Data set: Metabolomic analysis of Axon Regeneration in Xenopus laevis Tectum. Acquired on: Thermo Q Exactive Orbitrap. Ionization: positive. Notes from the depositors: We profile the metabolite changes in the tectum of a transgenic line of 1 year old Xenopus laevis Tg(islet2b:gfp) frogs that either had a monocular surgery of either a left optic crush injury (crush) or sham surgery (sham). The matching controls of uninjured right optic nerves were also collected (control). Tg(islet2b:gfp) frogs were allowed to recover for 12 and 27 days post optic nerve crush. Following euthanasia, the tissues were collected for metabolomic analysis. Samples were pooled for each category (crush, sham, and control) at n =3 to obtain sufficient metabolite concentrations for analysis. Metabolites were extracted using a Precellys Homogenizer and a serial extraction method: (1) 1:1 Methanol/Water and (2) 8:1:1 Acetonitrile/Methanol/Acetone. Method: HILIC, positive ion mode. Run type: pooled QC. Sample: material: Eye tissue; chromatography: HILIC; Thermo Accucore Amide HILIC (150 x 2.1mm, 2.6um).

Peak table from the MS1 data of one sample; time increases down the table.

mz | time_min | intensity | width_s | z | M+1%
300.3250 | 11.86 | 2.6e4 | 3 | 1 | 22
130.1588 | 11.86 | 2.5e4 | 3 | 1 | 9
119.1178 | 11.86 | 2.4e4 | 3 | - | -
116.1069 | 11.86 | 2.4e4 | 3 | - | -
114.1106 | 11.86 | 2.4e4 | 3 | - | -
279.0923 | 11.86 | 2.4e4 | 3 | - | -
113.1073 | 11.89 | 5.3e4 | 3 | - | -
86.0968 | 11.93 | 2.6e5 | 3 | 1 | 5
105.1104 | 11.93 | 1.8e5 | 3 | - | -
83.0608 | 11.93 | 1.5e5 | 3 | - | -
102.1279 | 11.93 | 1.3e5 | 3 | - | -
79.9901 | 11.93 | 1.0e5 | 3 | - | -
111.0917 | 11.93 | 8.0e4 | 3 | - | -
88.1124 | 11.93 | 5.2e4 | 3 | - | -
75.1003 | 11.93 | 5.0e4 | 3 | - | -
97.0762 | 11.93 | 4.3e4 | 3 | - | -
100.1123 | 11.93 | 4.0e4 | 3 | - | -
103.0948 | 11.93 | 3.6e4 | 3 | - | -
95.0606 | 11.93 | 3.4e4 | 3 | - | -
106.0458 | 11.93 | 3.3e4 | 3 | - | -
74.0718 | 11.93 | 3.1e4 | 3 | - | -
196.2054 | 11.94 | 4.9e4 | 3 | - | -
167.1537 | 11.99 | 2.9e5 | 6 | 1 | 9
298.3093 | 11.99 | 1.1e5 | 5 | 1 | 17
279.0923 | 11.99 | 6.8e4 | 4 | 1 | 20
360.3610 | 11.99 | 5.1e4 | 5 | 1 | 23
300.3249 | 11.99 | 4.8e4 | 5 | 1 | 20
341.2650 | 11.99 | 3.8e4 | 7 | 1 | 24
168.1126 | 11.99 | 2.9e4 | 3 | - | -
576.4085 | 11.99 | 2.5e4 | 7 | 1 | 33
233.1739 | 11.99 | 2.4e4 | 5 | - | -
215.1247 | 12.00 | 2.5e5 | 4 | 1 | 10
255.1557 | 12.00 | 2.3e5 | 4 | 1 | 12
308.2419 | 12.00 | 2.1e5 | 4 | 1 | 17
332.3298 | 12.00 | 1.7e5 | 4 | 1 | 23
144.9817 | 12.00 | 1.2e5 | 5 | - | -
203.1748 | 12.00 | 1.2e5 | 4 | 1 | 9
331.2078 | 12.00 | 1.1e5 | 4 | 1 | 17
256.2989 | 12.00 | 1.0e5 | 4 | 1 | 16
304.2987 | 12.00 | 9.9e4 | 4 | 1 | 24
118.1225 | 12.00 | 9.4e4 | 4 | 1 | 7
251.1843 | 12.00 | 9.1e4 | 4 | - | -
111.0917 | 12.00 | 8.9e4 | 4 | 1 | 7
336.2731 | 12.00 | 8.8e4 | 4 | 1 | 17
217.1039 | 12.00 | 8.0e4 | 4 | 1 | 8
282.3144 | 12.00 | 7.7e4 | 4 | 1 | 21
268.2108 | 12.00 | 7.4e4 | 4 | 1 | 12
261.1299 | 12.00 | 6.8e4 | 4 | 1 | 10
196.2053 | 12.00 | 6.8e4 | 4 | 1 | 9
250.2004 | 12.00 | 6.6e4 | 4 | 1 | 13
202.1795 | 12.00 | 5.6e4 | 4 | 1 | 11
125.1071 | 12.00 | 5.3e4 | 4 | - | -
146.9799 | 12.00 | 5.3e4 | 5 | - | -
226.9506 | 12.00 | 5.0e4 | 4 | - | -
119.1178 | 12.00 | 4.8e4 | 4 | - | -
146.1171 | 12.00 | 4.8e4 | 4 | 1 | 8
305.1559 | 12.00 | 4.7e4 | 4 | - | -
352.1811 | 12.00 | 4.7e4 | 4 | 1 | 23
289.1400 | 12.00 | 4.4e4 | 4 | - | -
139.1225 | 12.00 | 4.2e4 | 4 | 1 | 12
116.1069 | 12.00 | 4.1e4 | 4 | - | -
329.1712 | 12.00 | 3.9e4 | 4 | 1 | 18
182.1898 | 12.00 | 3.9e4 | 7 | 1 | 13
291.2154 | 12.00 | 3.8e4 | 4 | 1 | 18
155.1537 | 12.00 | 3.7e4 | 4 | 1 | 9
130.1587 | 12.00 | 3.2e4 | 5 | - | -
355.2805 | 12.00 | 3.2e4 | 6 | 1 | 21
337.1451 | 12.00 | 3.2e4 | 7 | 1 | 26
222.1692 | 12.00 | 2.9e4 | 4 | - | -
153.1381 | 12.00 | 2.9e4 | 5 | - | -
126.1275 | 12.00 | 2.8e4 | 4 | - | -
158.1535 | 12.00 | 2.6e4 | 4 | - | -
278.2316 | 12.00 | 2.6e4 | 4 | - | -
155.1440 | 12.00 | 2.4e4 | 4 | - | -
353.1439 | 12.00 | 2.4e4 | 4 | 1 | 27
324.1499 | 12.00 | 2.4e4 | 4 | 1 | 27
105.1104 | 12.02 | 2.5e5 | 4 | - | -
102.1278 | 12.02 | 1.6e5 | 3 | 1 | 8
79.9901 | 12.02 | 1.1e5 | 3 | - | -
88.1124 | 12.02 | 7.8e4 | 3 | - | -
296.2420 | 12.02 | 7.2e4 | 4 | 1 | 16
75.1002 | 12.02 | 6.8e4 | 3 | - | -
208.0387 | 12.02 | 6.6e4 | 7 | 1 | 7
97.0762 | 12.02 | 5.2e4 | 3 | - | -
100.1122 | 12.02 | 4.9e4 | 4 | - | -
103.0948 | 12.02 | 4.6e4 | 3 | - | -
81.0451 | 12.02 | 3.4e4 | 4 | - | -
226.0113 | 12.02 | 3.4e4 | 5 | - | -
74.0718 | 12.02 | 3.4e4 | 4 | - | -
167.0123 | 12.02 | 3.0e4 | 8 | - | -
227.0331 | 12.02 | 2.8e4 | 5 | - | -
199.0005 | 12.02 | 2.6e4 | 5 | - | -
95.0606 | 12.03 | 7.1e4 | 4 | - | -
113.1073 | 12.07 | 1.7e5 | 3 | - | -
279.0923 | 12.07 | 5.6e4 | 3 | - | -
352.1811 | 12.07 | 3.4e4 | 3 | - | -
86.0968 | 12.15 | 2.9e5 | 3 | - | -
113.1073 | 12.15 | 1.9e5 | 3 | - | -
83.0607 | 12.15 | 1.9e5 | 3 | 1 | 5
144.9817 | 12.15 | 4.6e4 | 6 | - | -
